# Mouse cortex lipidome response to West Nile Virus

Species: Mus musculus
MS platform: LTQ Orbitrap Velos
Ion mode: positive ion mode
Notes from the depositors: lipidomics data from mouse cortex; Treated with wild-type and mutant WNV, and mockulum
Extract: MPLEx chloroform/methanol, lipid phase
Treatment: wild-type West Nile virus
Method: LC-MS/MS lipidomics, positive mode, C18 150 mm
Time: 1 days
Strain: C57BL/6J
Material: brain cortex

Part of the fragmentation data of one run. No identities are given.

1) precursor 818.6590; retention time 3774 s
strong (>30%): 183.9828
medium (5-30%): 633.7135 800.7677
weak (<5%): 185.0163 186.0786 580.5456 638.7892 746.2900 775.5719

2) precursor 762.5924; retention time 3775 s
strong (>30%): 184.0335 294.3431 339.1523 340.0303 492.4832 495.2906 522.7686 524.5156 565.6101 567.2612 621.7606 643.6267 665.8085 692.4569 727.5914 743.8916 744.7733
medium (5-30%): 217.1297

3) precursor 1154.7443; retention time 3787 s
strong (>30%): 548.5674 578.1261 699.8484 866.7677 869.9117 1091.9270 1108.5947 1116.3030 1119.2012 1122.9584 1137.0298
medium (5-30%): 503.3444 553.3060 703.7817 726.7431 827.0209 888.7112 1093.2922

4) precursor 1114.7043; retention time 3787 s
strong (>30%): 1069.6897
medium (5-30%): 1013.6960 1068.7365
weak (<5%): 1070.5338

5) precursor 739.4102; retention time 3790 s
strong (>30%): 294.3115 697.7797 721.5850 722.6117
medium (5-30%): 315.1324 343.4010 363.7007 396.3784 451.3565 558.7403 573.0457 576.9076 600.7092 638.6589 681.6212
weak (<5%): 271.2576

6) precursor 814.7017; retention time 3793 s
strong (>30%): 184.0730
medium (5-30%): 120.9662 164.0081 264.2660 265.2709 447.2066 673.5183 784.4955
weak (<5%): 99.9888 108.9442 114.9195 147.9217 193.0849 202.9797 259.3216 437.0988 737.0926 761.8054

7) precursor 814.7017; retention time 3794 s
strong (>30%): 771.5421 796.7172
medium (5-30%): 184.0294 629.5578 634.7041 673.6632
weak (<5%): 633.8182 652.7508 716.5977 726.5259 727.6738 797.6238

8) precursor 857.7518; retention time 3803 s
strong (>30%): 184.0730 207.9977 673.5157
medium (5-30%): 99.8942 104.9920 105.8657 120.9662 121.9697 127.9003 133.9453 359.4072 373.0351 595.0270 626.7945 651.5331 732.6927 760.5621 802.2920

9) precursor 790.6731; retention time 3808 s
strong (>30%): 184.0730
medium (5-30%): 185.0768 283.2627 649.5157
weak (<5%): 124.9999 164.0079 186.0773

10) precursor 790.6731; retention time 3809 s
strong (>30%): 184.0159 649.5396
medium (5-30%): 185.2098 283.2201 322.2941 426.1769 468.1724 490.4437 506.2697 521.3826 605.7301 628.7773 650.7446 666.4694 692.4229 719.7983 764.5865 773.4858

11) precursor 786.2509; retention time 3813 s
strong (>30%): 730.3562 768.0178 768.8765
medium (5-30%): 164.0820 528.4192 534.4875 548.2255 559.5633 602.5243 605.7986 622.7672 645.7495 688.6152 723.6062 726.5037 749.8582 756.6875 782.7705

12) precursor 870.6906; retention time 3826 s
strong (>30%): 183.9991
medium (5-30%): 608.6453
weak (<5%): 502.3332 597.4400 834.6858 842.0571 851.8965 852.8362
